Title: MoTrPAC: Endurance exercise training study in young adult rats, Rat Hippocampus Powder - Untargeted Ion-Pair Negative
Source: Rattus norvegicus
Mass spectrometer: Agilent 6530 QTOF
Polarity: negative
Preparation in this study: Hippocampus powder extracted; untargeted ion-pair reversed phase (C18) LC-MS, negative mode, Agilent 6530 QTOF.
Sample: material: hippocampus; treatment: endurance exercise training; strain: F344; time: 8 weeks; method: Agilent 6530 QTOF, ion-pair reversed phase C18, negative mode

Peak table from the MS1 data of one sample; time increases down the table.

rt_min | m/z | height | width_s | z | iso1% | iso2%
14.75 | 316.921 | 1.4e3 | 15 | - | - | -
14.75 | 1185.087 | 1.3e3 | 5 | - | - | -
14.75 | 1166.695 | 1.3e3 | 5 | - | - | -
14.75 | 672.253 | 1.1e3 | 7 | - | - | -
14.75 | 485.279 | 1.0e3 | 5 | - | - | -
14.77 | 640.251 | 4.5e3 | 10 | - | - | -
14.77 | 522.303 | 4.0e3 | 4 | - | - | -
14.77 | 590.251 | 3.9e3 | 7 | 1 | 37 | 29
14.77 | 533.288 | 3.1e3 | 4 | - | - | -
14.77 | 845.181 | 2.9e3 | 8 | 1 | 59 | -
14.77 | 1015.138 | 2.3e3 | 7 | 1 | 46 | -
14.77 | 545.281 | 2.0e3 | 7 | - | - | -
14.77 | 667.625 | 2.0e3 | 12 | 1 | 60 | -
14.77 | 810.209 | 1.4e3 | 5 | - | - | -
14.77 | 725.229 | 1.4e3 | 7 | - | - | -
14.77 | 882.618 | 1.2e3 | 12 | - | - | -
14.78 | 920.023 | 1.8e3 | 10 | - | - | -
14.80 | 1054.131 | 1.2e3 | 14 | - | - | -
14.82 | 544.239 | 4.4e3 | 6 | 1 | 33 | -
14.82 | 691.208 | 3.1e3 | 9 | 1 | 39 | -
14.82 | 949.095 | 2.9e3 | 10 | 1 | 32 | -
14.82 | 799.214 | 2.4e3 | 5 | - | - | -
14.82 | 507.234 | 2.3e3 | 6 | 1 | 38 | -
14.82 | 708.296 | 1.9e3 | 12 | - | - | -
14.82 | 780.156 | 1.9e3 | 10 | 1 | 34 | -
14.82 | 1089.908 | 1.8e3 | 10 | - | - | -
14.82 | 1091.527 | 1.7e3 | 10 | - | - | -
14.82 | 616.204 | 1.5e3 | 4 | - | - | -
14.82 | 571.811 | 1.3e3 | 10 | - | - | -
14.82 | 976.232 | 1.2e3 | 7 | - | - | -
14.82 | 836.389 | 1.1e3 | 9 | - | - | -
14.82 | 1137.937 | 1.0e3 | 10 | 1 | 79 | 68
14.82 | 689.234 | 1.0e3 | 10 | - | - | -
14.83 | 714.243 | 3.5e3 | 11 | 1 | 40 | -
14.83 | 872.386 | 3.5e3 | 10 | - | - | -
14.83 | 892.449 | 2.7e3 | 10 | 1 | 77 | -
14.83 | 1049.484 | 2.4e3 | 10 | 1 | 56 | -
14.83 | 651.327 | 2.3e3 | 9 | 1 | 50 | -
14.83 | 1025.485 | 2.0e3 | 9 | 1 | 59 | -
14.83 | 1071.463 | 1.6e3 | 10 | - | - | -
14.83 | 561.315 | 1.4e3 | 8 | - | - | -
14.83 | 1127.298 | 1.4e3 | 9 | - | - | -
14.83 | 527.249 | 1.3e3 | 5 | - | - | -
14.83 | 787.551 | 1.3e3 | 10 | 1 | 74 | -
14.83 | 659.093 | 1.2e3 | 5 | - | - | -
14.83 | 143.980 | 1.2e3 | 10 | - | - | -
14.83 | 659.294 | 1.1e3 | 7 | - | - | -
14.83 | 1156.432 | 1.0e3 | 10 | - | - | -
14.83 | 669.244 | 1.0e3 | 4 | - | - | -
14.85 | 687.272 | 4.2e3 | 5 | - | - | -
14.85 | 1067.527 | 3.9e3 | 9 | 1 | 51 | -
14.85 | 755.154 | 3.1e3 | 10 | 1 | 32 | -
14.85 | 826.409 | 3.1e3 | 7 | - | - | -
14.85 | 658.368 | 3.1e3 | 6 | 1 | 55 | -
14.85 | 591.348 | 2.8e3 | 9 | - | - | -
14.85 | 557.342 | 2.6e3 | 7 | - | - | -
14.85 | 297.130 | 2.5e3 | 10 | - | - | -
14.85 | 1043.532 | 2.4e3 | 4 | 1 | 54 | -
14.85 | 721.357 | 2.4e3 | 4 | - | - | -
14.85 | 489.154 | 2.3e3 | 9 | - | - | -
14.85 | 810.539 | 2.2e3 | 10 | - | - | -
14.85 | 953.422 | 2.2e3 | 9 | 1 | 78 | -
14.85 | 664.238 | 2.1e3 | 7 | - | - | -
14.85 | 822.551 | 2.0e3 | 10 | - | - | -
14.85 | 711.272 | 2.0e3 | 6 | - | - | -
14.85 | 727.591 | 1.9e3 | 24 | - | - | -
14.85 | 848.386 | 1.8e3 | 8 | 1 | 64 | -
14.85 | 727.536 | 1.8e3 | 10 | - | - | -
14.85 | 667.208 | 1.7e3 | 6 | - | - | -
14.85 | 1152.502 | 1.6e3 | 10 | 1 | 74 | -
14.85 | 542.262 | 1.6e3 | 9 | - | - | -
14.85 | 586.282 | 1.6e3 | 7 | - | - | -
14.85 | 1042.328 | 1.5e3 | 10 | 1 | 56 | -
14.85 | 1038.395 | 1.5e3 | 6 | 1 | 83 | -
14.85 | 1047.467 | 1.4e3 | 9 | 1 | 58 | -
14.85 | 491.291 | 1.3e3 | 9 | - | - | -
14.85 | 981.944 | 1.2e3 | 8 | - | - | -
14.85 | 1095.035 | 1.2e3 | 12 | - | - | -
14.85 | 1128.501 | 1.1e3 | 8 | - | - | -
14.85 | 933.361 | 1.1e3 | 9 | - | - | -
14.87 | 860.188 | 4.5e3 | 6 | 1 | 43 | -
14.87 | 670.183 | 4.4e3 | 10 | 1 | 39 | -
14.87 | 684.298 | 4.2e3 | 7 | - | - | -
14.87 | 983.921 | 4.2e3 | 10 | - | - | -
14.87 | 494.260 | 3.8e3 | 10 | - | - | -
14.87 | 750.015 | 3.6e3 | 10 | 1 | 38 | -
14.87 | 552.289 | 3.3e3 | 9 | 1 | 36 | -
14.87 | 945.159 | 2.8e3 | 6 | - | - | -
14.87 | 688.266 | 2.4e3 | 7 | - | - | -
14.87 | 1004.931 | 2.3e3 | 10 | - | - | -
14.87 | 497.278 | 2.2e3 | 10 | - | - | -
14.87 | 554.260 | 1.8e3 | 10 | - | - | -
14.87 | 475.292 | 1.4e3 | 10 | - | - | -
14.87 | 843.250 | 1.3e3 | 9 | 1 | 53 | -
14.87 | 668.577 | 1.3e3 | 7 | - | - | -
14.87 | 390.284 | 1.2e3 | 9 | - | - | -
14.87 | 550.992 | 1.2e3 | 10 | - | - | -
14.87 | 769.268 | 1.0e3 | 8 | - | - | -
14.87 | 1018.330 | 1.0e3 | 9 | - | - | -
14.88 | 730.565 | 3.4e3 | 10 | 1 | 70 | -
14.88 | 581.279 | 2.8e3 | 7 | - | - | -
14.88 | 493.301 | 1.8e3 | 10 | - | - | -
14.88 | 1174.877 | 1.5e3 | 10 | - | - | -
14.88 | 316.897 | 1.1e3 | 10 | - | - | -
14.88 | 818.433 | 1.0e3 | 5 | - | - | -
14.90 | 665.045 | 4.5e3 | 10 | 1 | 29 | 14
14.90 | 834.987 | 4.2e3 | 10 | 1 | 21 | -
14.90 | 578.292 | 4.1e3 | 6 | 1 | 51 | -
14.90 | 411.134 | 3.3e3 | 9 | 1 | 30 | -
14.90 | 673.307 | 2.1e3 | 12 | 1 | 55 | -
14.90 | 492.127 | 1.8e3 | 9 | - | - | -
14.90 | 873.389 | 1.7e3 | 10 | - | - | -
14.90 | 758.279 | 1.6e3 | 9 | - | - | -
14.90 | 827.413 | 1.5e3 | 9 | - | - | -
14.90 | 928.218 | 1.5e3 | 8 | - | - | -
14.90 | 328.163 | 1.2e3 | 8 | - | - | -
14.90 | 1013.189 | 1.1e3 | 9 | - | - | -
14.90 | 1183.132 | 1.1e3 | 6 | - | - | -
14.90 | 399.293 | 1.0e3 | 8 | - | - | -
14.92 | 851.409 | 2.8e3 | 10 | 1 | 50 | -
14.92 | 919.957 | 2.8e3 | 10 | - | - | -
14.92 | 570.246 | 2.7e3 | 5 | - | - | -
14.92 | 994.279 | 2.4e3 | 6 | 1 | 54 | -
14.92 | 957.358 | 2.2e3 | 10 | - | - | -
14.92 | 557.252 | 2.2e3 | 7 | - | - | -
14.92 | 621.259 | 1.7e3 | 7 | - | - | -
14.92 | 882.550 | 1.5e3 | 10 | 1 | 66 | -
14.92 | 435.178 | 1.4e3 | 5 | - | - | -
14.92 | 977.418 | 1.3e3 | 10 | - | - | -
14.92 | 770.225 | 1.1e3 | 8 | - | - | -
14.92 | 1098.160 | 1.1e3 | 10 | - | - | -
14.93 | 864.123 | 3.7e3 | 10 | 1 | 43 | -
14.93 | 484.240 | 3.2e3 | 4 | - | - | -
14.93 | 552.233 | 2.9e3 | 4 | - | - | -
14.93 | 470.227 | 2.6e3 | 10 | - | - | -
14.93 | 1034.066 | 2.4e3 | 10 | - | - | -
14.93 | 969.158 | 2.0e3 | 7 | - | - | -
14.93 | 688.233 | 1.8e3 | 4 | - | - | -
14.93 | 911.696 | 1.5e3 | 10 | - | - | -
14.93 | 303.210 | 1.5e3 | 6 | - | - | -
14.93 | 1092.530 | 1.4e3 | 4 | - | - | -
14.93 | 823.551 | 1.2e3 | 10 | - | - | -
14.93 | 471.969 | 1.2e3 | 9 | - | - | -
14.93 | 773.203 | 1.2e3 | 9 | - | - | -
14.95 | 558.251 | 1.7e3 | 10 | - | - | -
14.95 | 884.187 | 1.6e3 | 12 | - | - | -
14.95 | 984.924 | 1.2e3 | 10 | - | - | -
14.98 | 779.211 | 3.1e3 | 4 | - | - | -
14.98 | 582.281 | 2.7e3 | 8 | - | - | -
14.98 | 446.287 | 1.6e3 | 6 | - | - | -
14.98 | 826.223 | 1.3e3 | 5 | - | - | -
14.98 | 468.283 | 1.2e3 | 21 | - | - | -
15.00 | 570.287 | 2.5e3 | 17 | - | - | -
15.00 | 1030.209 | 2.0e3 | 5 | - | - | -
15.00 | 653.290 | 2.0e3 | 3 | - | - | -
15.00 | 665.093 | 1.9e3 | 4 | - | - | -
15.00 | 570.330 | 1.8e3 | 39 | - | - | -
15.00 | 396.146 | 1.4e3 | 21 | - | - | -
15.02 | 607.263 | 3.1e3 | 4 | - | - | -
15.02 | 657.276 | 1.7e3 | 8 | - | - | -
15.02 | 557.293 | 1.6e3 | 4 | - | - | -
15.02 | 491.325 | 1.6e3 | 7 | - | - | -
15.02 | 714.220 | 1.5e3 | 5 | - | - | -
15.02 | 629.243 | 1.5e3 | 12 | - | - | -
15.02 | 231.944 | 1.4e3 | 17 | - | - | -
15.02 | 312.173 | 1.1e3 | 17 | - | - | -
15.03 | 581.321 | 4.1e3 | 9 | 1 | 42 | -
15.03 | 591.292 | 3.3e3 | 5 | - | - | -
15.03 | 578.345 | 3.1e3 | 8 | 1 | 54 | -
15.03 | 362.237 | 1.9e3 | 5 | - | - | -
15.03 | 934.178 | 1.9e3 | 6 | 1 | 24 | -
15.03 | 1019.154 | 1.8e3 | 6 | - | - | -
15.03 | 495.299 | 1.3e3 | 25 | - | - | -
15.03 | 472.004 | 1.3e3 | 17 | - | - | -
15.03 | 349.205 | 1.1e3 | 5 | - | - | -
15.03 | 1189.113 | 1.0e3 | 7 | - | - | -
15.05 | 764.224 | 3.2e3 | 6 | 1 | 30 | -
15.05 | 594.133 | 2.9e3 | 12 | - | - | -
15.05 | 849.201 | 2.6e3 | 6 | 1 | 34 | -
15.05 | 568.257 | 2.3e3 | 12 | - | - | -
15.05 | 337.205 | 2.3e3 | 7 | - | - | -
15.05 | 849.065 | 2.0e3 | 7 | - | - | -
15.05 | 1104.136 | 1.2e3 | 5 | - | - | -
15.05 | 576.376 | 1.2e3 | 17 | - | - | -
15.07 | 496.312 | 4.6e3 | 16 | - | - | -
15.07 | 679.109 | 2.8e3 | 7 | 1 | 54 | -
15.07 | 509.155 | 2.6e3 | 12 | - | - | -
15.07 | 975.495 | 2.4e3 | 5 | 1 | 47 | 41
15.07 | 679.304 | 2.1e3 | 5 | - | - | -
15.07 | 767.259 | 1.9e3 | 6 | - | - | -
15.07 | 493.338 | 1.5e3 | 17 | - | - | -
15.07 | 1019.020 | 1.4e3 | 11 | - | - | -
15.07 | 852.236 | 1.3e3 | 9 | - | - | -
15.07 | 1188.980 | 1.3e3 | 6 | - | - | -
15.07 | 882.531 | 1.1e3 | 8 | - | - | -
15.07 | 762.420 | 9.8e2 | 19 | - | - | -
15.08 | 405.260 | 3.4e3 | 6 | 1 | 31 | -
15.08 | 1081.717 | 3.3e3 | 17 | - | - | -
15.08 | 764.087 | 2.4e3 | 12 | 1 | 33 | -
15.08 | 934.042 | 1.7e3 | 8 | - | - | -
15.08 | 421.203 | 1.6e3 | 14 | - | - | -
15.08 | 307.195 | 1.3e3 | 5 | - | - | -
15.08 | 1103.999 | 1.1e3 | 13 | - | - | -
15.08 | 953.039 | 1.1e3 | 15 | - | - | -
15.08 | 598.968 | 1.1e3 | 13 | - | - | -
15.08 | 554.007 | 1.1e3 | 38 | - | - | -
15.10 | 526.295 | 3.7e3 | 13 | 1 | 46 | -
15.10 | 826.786 | 3.0e3 | 17 | - | - | -
15.10 | 1166.695 | 2.6e3 | 16 | - | - | -
15.10 | 342.266 | 1.7e3 | 6 | - | - | -
15.10 | 611.271 | 1.4e3 | 5 | - | - | -
15.10 | 671.264 | 1.0e3 | 4 | - | - | -
15.12 | 643.302 | 3.9e3 | 6 | 1 | 39 | -
15.12 | 631.336 | 1.8e3 | 15 | - | - | -
15.12 | 671.353 | 1.4e3 | 6 | - | - | -
15.12 | 727.643 | 1.4e3 | 27 | - | - | -
15.12 | 638.984 | 1.1e3 | 9 | - | - | -
15.12 | 961.493 | 1.1e3 | 9 | - | - | -
15.12 | 982.021 | 1.0e3 | 28 | - | - | -
15.12 | 526.459 | 9.9e2 | 15 | - | - | -
15.12 | 648.343 | 9.8e2 | 11 | - | - | -
15.13 | 1052.653 | 4.6e3 | 5 | 1 | 76 | -
15.13 | 1067.186 | 4.2e3 | 8 | - | - | -
15.13 | 1137.630 | 3.3e3 | 6 | - | - | -
15.13 | 911.764 | 3.0e3 | 16 | - | - | -
15.13 | 919.512 | 2.4e3 | 5 | 1 | 29 | -
15.13 | 834.533 | 2.4e3 | 7 | 1 | 63 | 20
15.13 | 667.624 | 1.9e3 | 29 | - | - | -
15.13 | 727.377 | 1.8e3 | 12 | - | - | -
15.13 | 711.384 | 1.7e3 | 8 | - | - | -
15.13 | 574.426 | 1.3e3 | 8 | - | - | -
15.13 | 806.500 | 1.2e3 | 6 | - | - | -
15.13 | 1004.619 | 1.0e3 | 6 | - | - | -
15.13 | 1004.488 | 1.0e3 | 6 | - | - | -
15.17 | 381.232 | 2.3e3 | 6 | - | - | -
15.17 | 729.396 | 1.6e3 | 8 | - | - | -
15.17 | 388.254 | 1.5e3 | 5 | - | - | -
15.17 | 730.395 | 1.2e3 | 6 | - | - | -
15.17 | 694.390 | 1.2e3 | 17 | - | - | -
15.17 | 508.220 | 1.1e3 | 8 | - | - | -
15.17 | 1038.016 | 1.0e3 | 16 | - | - | -
15.17 | 510.158 | 9.9e2 | 11 | - | - | -
15.18 | 741.809 | 3.7e3 | 17 | - | - | -
15.18 | 996.742 | 3.1e3 | 17 | - | - | -
15.18 | 571.854 | 2.2e3 | 18 | - | - | -
15.18 | 486.876 | 1.7e3 | 14 | - | - | -
15.18 | 457.400 | 1.4e3 | 8 | - | - | -
15.18 | 741.392 | 1.3e3 | 8 | - | - | -
15.18 | 790.591 | 1.1e3 | 14 | - | - | -
15.20 | 656.831 | 3.1e3 | 17 | - | - | -
15.20 | 432.217 | 2.1e3 | 6 | - | - | -
15.20 | 425.259 | 2.0e3 | 5 | - | - | -
15.22 | 527.337 | 3.4e3 | 6 | - | - | -
15.22 | 801.234 | 2.8e3 | 6 | - | - | -
15.22 | 716.257 | 2.6e3 | 6 | - | - | -
15.22 | 568.322 | 2.2e3 | 11 | 1 | 52 | -
15.22 | 733.227 | 1.9e3 | 6 | - | - | -
15.22 | 469.286 | 1.9e3 | 8 | - | - | -
15.22 | 743.408 | 1.8e3 | 9 | - | - | -
15.22 | 886.213 | 1.6e3 | 6 | - | - | -
15.22 | 461.321 | 1.4e3 | 4 | - | - | -
15.22 | 737.399 | 1.2e3 | 7 | - | - | -
15.22 | 734.425 | 1.2e3 | 3 | - | - | -
15.22 | 779.409 | 1.2e3 | 5 | - | - | -
15.23 | 1008.223 | 4.4e3 | 6 | 1 | 43 | -
15.23 | 481.331 | 3.6e3 | 5 | - | - | -
15.23 | 1093.201 | 3.5e3 | 5 | 1 | 38 | -
15.23 | 924.371 | 3.5e3 | 7 | 1 | 41 | -
15.23 | 673.369 | 3.1e3 | 8 | 1 | 44 | -
15.23 | 1178.180 | 3.0e3 | 5 | 1 | 34 | -
15.23 | 458.350 | 2.6e3 | 7 | - | - | -
15.23 | 648.250 | 2.5e3 | 6 | - | - | -
15.23 | 999.640 | 2.3e3 | 4 | - | - | -
15.23 | 1189.662 | 2.2e3 | 5 | 1 | 81 | -
15.23 | 670.393 | 2.0e3 | 10 | 1 | 63 | -
15.23 | 540.349 | 1.5e3 | 4 | - | - | -
15.23 | 760.426 | 1.5e3 | 5 | - | - | -
15.23 | 946.352 | 1.2e3 | 5 | - | - | -
15.23 | 1056.169 | 1.2e3 | 5 | - | - | -
15.23 | 903.183 | 1.1e3 | 5 | - | - | -
15.23 | 832.322 | 1.1e3 | 5 | - | - | -
15.23 | 1141.142 | 1.0e3 | 5 | - | - | -
15.25 | 687.384 | 4.5e3 | 7 | 1 | 37 | -
15.25 | 1104.685 | 4.0e3 | 5 | 1 | 65 | 28
15.25 | 461.292 | 2.2e3 | 5 | - | - | -
15.25 | 482.335 | 2.0e3 | 5 | - | - | -
15.25 | 750.319 | 1.9e3 | 6 | 1 | 54 | -
15.25 | 549.322 | 1.5e3 | 7 | - | - | -
15.25 | 566.345 | 1.2e3 | 11 | - | - | -
15.25 | 720.405 | 1.1e3 | 18 | - | - | -
15.25 | 835.295 | 1.1e3 | 4 | - | - | -
15.25 | 460.284 | 1.1e3 | 5 | - | - | -
15.25 | 141.018 | 1.1e3 | 29 | - | - | -
15.25 | 971.191 | 1.0e3 | 7 | - | - | -
15.27 | 973.626 | 4.3e3 | 6 | - | - | -
15.27 | 613.289 | 2.7e3 | 6 | 1 | 28 | -
15.27 | 622.235 | 2.1e3 | 8 | - | - | -
15.27 | 707.212 | 1.8e3 | 5 | - | - | -
15.27 | 1026.321 | 1.5e3 | 9 | 1 | 59 | -
15.27 | 610.314 | 1.5e3 | 7 | - | - | -
15.27 | 506.323 | 1.2e3 | 7 | - | - | -
15.27 | 1126.618 | 9.9e2 | 8 | - | - | -
15.28 | 1075.694 | 3.2e3 | 6 | 1 | 69 | -
15.28 | 684.408 | 2.7e3 | 9 | 1 | 50 | -
15.28 | 950.387 | 2.6e3 | 6 | 1 | 59 | -
15.28 | 633.353 | 2.6e3 | 8 | 1 | 50 | -
15.28 | 630.377 | 2.5e3 | 5 | - | - | -
15.28 | 1019.650 | 2.2e3 | 8 | 1 | 51 | -
15.28 | 652.382 | 1.4e3 | 10 | - | - | -
15.28 | 723.382 | 1.3e3 | 10 | - | - | -
15.28 | 1041.633 | 1.2e3 | 8 | 1 | 63 | -
15.28 | 692.316 | 1.0e3 | 12 | - | - | -
15.28 | 1160.674 | 9.9e2 | 11 | 1 | 106 | -
15.30 | 718.354 | 4.1e3 | 8 | 1 | 40 | -
15.30 | 389.309 | 3.3e3 | 37 | - | - | -
15.30 | 534.282 | 3.1e3 | 7 | 1 | 36 | -
15.30 | 1023.644 | 2.5e3 | 6 | 1 | 64 | 30
15.30 | 1032.589 | 2.2e3 | 6 | 1 | 53 | -
15.30 | 528.474 | 2.1e3 | 16 | - | - | -
15.30 | 1131.681 | 1.9e3 | 6 | 1 | 62 | -
15.30 | 820.517 | 1.5e3 | 7 | - | - | -
15.30 | 1117.564 | 1.3e3 | 6 | - | - | -
15.30 | 800.355 | 1.2e3 | 4 | - | - | -
15.30 | 891.283 | 1.0e3 | 10 | - | - | -
15.32 | 724.303 | 4.3e3 | 8 | 1 | 29 | -
15.32 | 722.534 | 3.9e3 | 6 | 1 | 45 | -
15.32 | 1134.656 | 3.4e3 | 6 | 1 | 62 | 19
15.32 | 540.334 | 3.1e3 | 8 | 1 | 34 | -
15.32 | 227.202 | 2.3e3 | 6 | - | - | -
15.32 | 806.501 | 1.7e3 | 9 | 1 | 81 | 30
15.32 | 605.477 | 1.5e3 | 4 | - | - | -
15.32 | 624.317 | 1.4e3 | 6 | - | - | -
15.32 | 561.356 | 1.2e3 | 37 | - | - | -
15.32 | 904.566 | 1.1e3 | 5 | - | - | -
15.33 | 143.992 | 3.6e3 | 16 | - | - | -
15.33 | 806.306 | 2.2e3 | 9 | 1 | 37 | -
15.33 | 569.341 | 1.8e3 | 8 | - | - | -
15.33 | 351.221 | 1.4e3 | 5 | - | - | -
15.33 | 487.339 | 1.3e3 | 7 | - | - | -
15.35 | 1045.668 | 3.5e3 | 5 | 1 | 46 | 18
15.35 | 572.318 | 3.4e3 | 10 | 1 | 37 | -
15.35 | 809.280 | 3.3e3 | 9 | 1 | 31 | -
15.35 | 484.366 | 2.1e3 | 7 | - | - | -
15.35 | 1152.627 | 1.7e3 | 7 | 1 | 64 | -
15.35 | 312.177 | 1.7e3 | 10 | - | - | -
15.35 | 894.258 | 9.9e2 | 9 | - | - | -
15.35 | 888.305 | 9.8e2 | 15 | - | - | -
15.37 | 742.271 | 1.7e3 | 7 | 1 | 34 | -
15.37 | 1143.582 | 1.3e3 | 14 | 1 | 50 | -
15.37 | 1068.655 | 1.2e3 | 12 | - | - | -
15.37 | 827.250 | 1.1e3 | 11 | - | - | -
15.37 | 390.313 | 1.1e3 | 27 | - | - | -
15.37 | 161.093 | 1.1e3 | 14 | - | - | -
15.37 | 321.211 | 1.1e3 | 6 | - | - | -
15.37 | 1053.337 | 1.0e3 | 10 | 1 | 56 | -
15.38 | 421.237 | 2.2e3 | 5 | - | - | -
15.38 | 974.629 | 2.1e3 | 12 | - | - | -
15.38 | 1058.605 | 1.8e3 | 13 | 1 | 56 | -
15.38 | 988.162 | 1.3e3 | 7 | - | - | -
15.38 | 1023.486 | 1.2e3 | 11 | - | - | -
15.38 | 567.366 | 1.0e3 | 6 | - | - | -
15.40 | 648.250 | 3.0e3 | 7 | 1 | 34 | -
15.40 | 733.227 | 2.7e3 | 6 | - | - | -
15.40 | 560.296 | 2.6e3 | 9 | - | - | -
15.40 | 818.205 | 2.1e3 | 7 | - | - | -
15.40 | 435.253 | 1.6e3 | 7 | - | - | -
15.40 | 744.370 | 1.3e3 | 10 | - | - | -
15.40 | 546.292 | 1.2e3 | 7 | - | - | -
15.40 | 1073.138 | 1.1e3 | 7 | - | - | -
15.40 | 912.226 | 1.1e3 | 14 | - | - | -
15.40 | 835.294 | 1.1e3 | 7 | - | - | -
15.40 | 903.181 | 1.0e3 | 10 | - | - | -
15.42 | 999.643 | 2.6e3 | 6 | 1 | 79 | -
15.42 | 506.325 | 1.8e3 | 8 | - | - | -
15.42 | 1101.708 | 1.3e3 | 5 | - | - | -
15.42 | 498.247 | 1.1e3 | 10 | - | - | -
15.43 | 1093.202 | 4.5e3 | 10 | 1 | 44 | -
15.43 | 1189.663 | 3.3e3 | 6 | 1 | 58 | -
15.43 | 747.342 | 2.1e3 | 12 | 1 | 43 | -
15.43 | 395.249 | 1.9e3 | 5 | - | - | -
15.43 | 566.347 | 1.7e3 | 8 | - | - | -
15.43 | 634.362 | 1.5e3 | 5 | - | - | -
15.43 | 1084.622 | 1.3e3 | 5 | 1 | 81 | -
15.43 | 774.565 | 1.2e3 | 7 | - | - | -
15.43 | 718.346 | 1.2e3 | 11 | - | - | -
15.45 | 1178.179 | 4.1e3 | 10 | 1 | 47 | -
15.45 | 681.377 | 1.4e3 | 4 | - | - | -
15.45 | 748.550 | 1.2e3 | 10 | - | - | -
15.45 | 730.386 | 1.1e3 | 7 | - | - | -
15.45 | 683.384 | 1.0e3 | 9 | - | - | -
15.45 | 571.337 | 1.0e3 | 15 | - | - | -
15.47 | 677.455 | 3.3e3 | 5 | 1 | 56 | -
15.47 | 494.214 | 3.0e3 | 6 | - | - | -
15.47 | 511.306 | 2.6e3 | 6 | - | - | -
15.47 | 491.240 | 2.5e3 | 6 | 1 | 47 | -
15.47 | 497.188 | 2.3e3 | 5 | - | - | -
15.47 | 655.473 | 2.2e3 | 5 | 1 | 55 | -
15.47 | 933.558 | 1.8e3 | 4 | 1 | 64 | -
15.47 | 576.218 | 1.5e3 | 7 | - | - | -
15.47 | 338.195 | 1.4e3 | 7 | - | - | -
